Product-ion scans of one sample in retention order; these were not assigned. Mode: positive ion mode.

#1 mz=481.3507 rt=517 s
strong (>30%): 481.3472
medium (5-30%): 123.1139 136.0715 188.1024 249.1523 282.8907 283.1754 296.3000 360.7860 423.3410 424.3378 453.7849 464.3997 479.2442
weak (<5%): 261.1263 293.1053 479.3681

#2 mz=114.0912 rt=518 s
strong (>30%): 114.0904
medium (5-30%): 101.5102

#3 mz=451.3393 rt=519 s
strong (>30%): 451.3378
medium (5-30%): 113.1529 370.7528 421.3795 430.2579 449.3695
weak (<5%): 140.9709 226.9516 303.8315 358.1783 414.7745 417.3704 427.9930 430.1068 433.3755 446.1093

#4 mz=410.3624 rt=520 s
strong (>30%): 130.0499 410.3572
medium (5-30%): 90.9793 109.0994 135.1163 173.0645 190.9006 213.0528 284.8007 285.2520 312.2555 338.6878 344.8148 364.9236
weak (<5%): 111.8862

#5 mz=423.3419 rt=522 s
strong (>30%): 423.3441
medium (5-30%): 97.1079 140.9999 204.9833 222.9209 273.1857 378.3868 421.2068
weak (<5%): 80.9466 95.1009 294.2175 421.3837

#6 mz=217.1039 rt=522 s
strong (>30%): 217.1050
medium (5-30%): 216.0942

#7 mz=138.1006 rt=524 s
strong (>30%): 138.1038
medium (5-30%): 111.0917

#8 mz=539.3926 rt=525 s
strong (>30%): 539.3949
medium (5-30%): 99.0349 145.0818 256.1218 258.0384 263.2025 282.2691 354.8649 537.4174 537.5366
weak (<5%): 190.9056 283.2710 309.2011 310.2693 321.9231 359.2514 462.8161 509.2870

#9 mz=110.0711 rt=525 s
strong (>30%): 108.5196 110.0708
medium (5-30%): 99.5121

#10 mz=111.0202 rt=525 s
strong (>30%): 110.0680 111.0685 111.0906
medium (5-30%): 111.0329

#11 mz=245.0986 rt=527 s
strong (>30%): 124.0865 245.0992
medium (5-30%): 107.9666 184.8957 218.1032

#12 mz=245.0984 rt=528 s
strong (>30%): 245.0964
medium (5-30%): 92.9812 124.0864 165.1143 197.9910

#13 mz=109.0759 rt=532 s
strong (>30%): 99.5086 109.0770

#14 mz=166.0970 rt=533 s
strong (>30%): 166.0941
medium (5-30%): 97.0794 123.0880 124.0841 149.0781

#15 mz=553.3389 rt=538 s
strong (>30%): 497.2773 498.2821
medium (5-30%): 134.1017 177.1088 188.0901 199.2113 224.8541 263.1687 274.1909 282.2758 331.2172 372.2388 404.7920 444.7447 445.2211 536.4917 536.5302 539.4481

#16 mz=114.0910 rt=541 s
strong (>30%): 114.0900
medium (5-30%): 114.0650 114.1422

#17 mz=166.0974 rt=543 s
strong (>30%): 124.0839 126.0732 139.0842

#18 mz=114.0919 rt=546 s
strong (>30%): 114.0908
medium (5-30%): 113.0752 114.0424

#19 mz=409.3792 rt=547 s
strong (>30%): 409.3837
medium (5-30%): 111.1069 123.1169 133.1303 147.1181 174.1344 175.1470 187.1522 189.1674 193.1939 227.1772 231.2124 258.2307 281.2308 299.2720 300.2753 341.3120 407.2181

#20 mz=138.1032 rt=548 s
strong (>30%): 98.0716

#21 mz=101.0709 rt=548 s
strong (>30%): 101.0693
medium (5-30%): 100.0775 100.1129 101.1245
weak (<5%): 101.0951

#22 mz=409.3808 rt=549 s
strong (>30%): 123.1154 409.3774
medium (5-30%): 81.0713 110.1033 151.1474 159.1131 161.1427 173.1232 181.0895 187.1451 215.1825 257.1346 261.2120 288.2816 316.9521 326.2928 338.8203 378.3408

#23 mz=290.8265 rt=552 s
strong (>30%): 137.9214 151.1082 289.1248 289.1489 289.1853

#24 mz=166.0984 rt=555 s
strong (>30%): 124.0911 125.1070 148.0870

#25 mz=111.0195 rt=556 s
strong (>30%): 110.0735 111.0643 111.0920
medium (5-30%): 110.0975

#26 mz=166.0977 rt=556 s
strong (>30%): 107.0626 124.0891 125.0870 166.1000
medium (5-30%): 108.0422
weak (<5%): 125.0658

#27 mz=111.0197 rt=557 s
strong (>30%): 100.0119

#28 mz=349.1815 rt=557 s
strong (>30%): 349.1827
medium (5-30%): 147.0669 157.0852 304.0949 310.8238 347.1490 347.1849
weak (<5%): 99.8856 131.1578 347.2921

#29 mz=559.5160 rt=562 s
strong (>30%): 557.3997 559.5133
medium (5-30%): 80.9480 93.0681 133.0994 223.0641 226.9487 239.1199 259.8242 284.8133 301.1246 353.0476 358.0644 491.4250 516.8065 556.3873 556.4766 556.9009

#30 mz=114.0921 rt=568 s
strong (>30%): 114.0633 114.0915
medium (5-30%): 113.1096

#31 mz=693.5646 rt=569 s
strong (>30%): 693.5600
medium (5-30%): 99.0470 115.1112 175.1292 176.1287 233.1719 239.1007 309.2648 311.1981 312.3001 411.3020 545.0325 559.3765 559.4275 559.4504 626.9368 671.3976 691.1646

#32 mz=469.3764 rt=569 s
strong (>30%): 469.3772
medium (5-30%): 90.9768 95.0469 132.9912 217.1062 282.2783 287.1699 328.1953 369.9243 417.2801 420.9153 450.9355 453.2924 467.2819
weak (<5%): 402.2264

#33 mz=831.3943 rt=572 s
strong (>30%): 663.4758 664.4866
medium (5-30%): 497.3840 665.4854
weak (<5%): 169.1360 309.2854 497.3514 498.3751 662.4281 664.5865 718.5135 772.2743 827.6129 828.9853 829.5959

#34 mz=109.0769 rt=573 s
strong (>30%): 109.0763
medium (5-30%): 109.2622

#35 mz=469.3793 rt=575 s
strong (>30%): 287.1720 469.3764
medium (5-30%): 99.0927 133.1013 216.9214 290.6975 326.1422 447.0005 451.3810 467.3583
weak (<5%): 403.3238 465.4741

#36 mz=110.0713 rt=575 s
strong (>30%): 109.0759 110.0726

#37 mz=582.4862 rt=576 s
strong (>30%): 582.4874
medium (5-30%): 164.9188 334.2751
weak (<5%): 95.0854 142.0824 147.1174 148.1182 149.1311 166.9194 175.1435 210.9277 233.1532 260.2339 335.2784 364.2877 390.2846 527.4178 564.4606

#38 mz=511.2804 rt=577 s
strong (>30%): 142.9380
medium (5-30%): 144.9354 160.9505
weak (<5%): 142.9662 344.0520 469.3690 477.4176 508.8045 509.4383

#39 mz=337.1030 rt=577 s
strong (>30%): 337.1071
medium (5-30%): 151.0914 191.9004 241.1068 268.8359 317.1885 319.2787 335.1657 335.2081

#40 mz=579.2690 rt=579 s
strong (>30%): 164.9200 334.2761
medium (5-30%): 121.0992 123.1193 149.1297 161.1281 166.9155 210.9260 316.2590 364.2807
weak (<5%): 90.9756 93.0693 104.0759 133.0907 142.9439 216.9489 260.2340 336.2837

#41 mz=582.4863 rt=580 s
strong (>30%): 582.4876
medium (5-30%): 164.9208 334.2735 364.2843
weak (<5%): 104.0728 119.0852 123.1172 137.1323 142.0868 149.1288 184.1321 210.1590 210.9264 231.2106 335.2808 365.2901 390.3010 474.3235

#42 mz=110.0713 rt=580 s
strong (>30%): 109.0767 110.0755

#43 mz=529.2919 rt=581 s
strong (>30%): 142.9383 511.2794
medium (5-30%): 84.0435 143.0158 144.9347 158.9153 160.9476 207.0799 226.9487 227.1772 271.2203 318.7928 487.3717 512.2917 513.2763 527.2662 527.3962 529.2918

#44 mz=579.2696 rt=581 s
strong (>30%): 164.9207
medium (5-30%): 142.9362 210.9261 334.2753 579.2679
weak (<5%): 142.0830 163.1485 166.9152 180.0977 295.1004 369.3562 390.2962 478.3385 506.9623 513.4424 541.2540 575.4977 576.7156

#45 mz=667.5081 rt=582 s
strong (>30%): 667.5063
medium (5-30%): 142.9322 184.1027 267.2299 379.2944 428.2252 665.5408 665.7825
weak (<5%): 117.0902 158.9129 239.1443 283.2654 311.2937 377.2115 542.9493 601.5161 621.9987 665.4131

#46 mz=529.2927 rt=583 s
strong (>30%): 142.9388 511.2831 512.2903
medium (5-30%): 160.9500 160.9666 222.9062 263.1892 295.1511 321.0060 457.3712 513.2825 514.2703 527.2501 527.2916 527.4131
weak (<5%): 391.3370 510.5229 514.9892

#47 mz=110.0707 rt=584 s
strong (>30%): 108.5174 110.0711

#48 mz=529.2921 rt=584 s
strong (>30%): 142.9367 511.2796 529.2929
medium (5-30%): 143.9443 144.9325 159.9656 162.9478 171.1077 189.0542 226.9493 255.2290 485.3481 511.3485 512.3370 513.2775 522.0193 526.3932 527.4296

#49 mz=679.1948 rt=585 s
strong (>30%): 142.9382 264.8445 511.2857
medium (5-30%): 144.9342 195.1357 215.0899 232.8952 262.8461 266.8375 273.1781 310.8501 428.2844 495.2541 496.2714 536.4231 663.4621 677.4974 677.5740

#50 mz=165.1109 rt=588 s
strong (>30%): 124.0857 125.0719 165.1075
medium (5-30%): 80.9458 147.0863

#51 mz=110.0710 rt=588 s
strong (>30%): 109.0775 110.0708

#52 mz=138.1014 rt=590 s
strong (>30%): 138.1001
medium (5-30%): 80.9477 134.9672
weak (<5%): 98.1048

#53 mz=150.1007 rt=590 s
strong (>30%): 82.9454 118.9643
medium (5-30%): 79.9324

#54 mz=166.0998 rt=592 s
strong (>30%): 124.0877 166.0984
medium (5-30%): 83.0635 86.0589 122.0938 125.0696 148.0878
weak (<5%): 149.8091

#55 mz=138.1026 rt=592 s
strong (>30%): 80.9479 138.0994
medium (5-30%): 106.1939

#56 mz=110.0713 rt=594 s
strong (>30%): 109.0751 110.0688
medium (5-30%): 110.2202

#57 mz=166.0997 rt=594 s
strong (>30%): 124.0862 166.1022
medium (5-30%): 125.0686 147.9318

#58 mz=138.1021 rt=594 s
strong (>30%): 138.1042
medium (5-30%): 97.0747

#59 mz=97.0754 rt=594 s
strong (>30%): 97.0788

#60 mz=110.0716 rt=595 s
strong (>30%): 109.0759 110.0721

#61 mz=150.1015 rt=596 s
strong (>30%): 150.0998
medium (5-30%): 80.9533 134.0671
weak (<5%): 136.1805

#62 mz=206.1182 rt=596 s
strong (>30%): 206.1155
medium (5-30%): 111.0592 116.9520 141.0670 189.1284 190.0939

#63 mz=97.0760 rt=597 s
strong (>30%): 97.0767
medium (5-30%): 97.0597

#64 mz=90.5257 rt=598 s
strong (>30%): 79.0182 88.0227
medium (5-30%): 78.8747

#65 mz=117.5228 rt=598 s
strong (>30%): 98.9630 100.0229
medium (5-30%): 95.8573 97.9495

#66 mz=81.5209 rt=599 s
strong (>30%): 79.0167

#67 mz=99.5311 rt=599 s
strong (>30%): 88.0228 97.0290
medium (5-30%): 79.0169 87.0045 90.9472 96.0101
weak (<5%): 79.0484 80.9336 86.9262 87.9018 89.0021 90.0082 98.0287

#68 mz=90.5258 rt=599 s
strong (>30%): 79.0180 88.0228
medium (5-30%): 79.5191 88.3434 90.5274

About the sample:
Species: Homo sapiens
Acquired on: maXis
This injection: extract: ethanol-water 1:1; material: facial skin swab; clinical group: healthy; method: C18 reverse phase, ESI positive, maXis
Dataset: Shiseido skin samples
Repository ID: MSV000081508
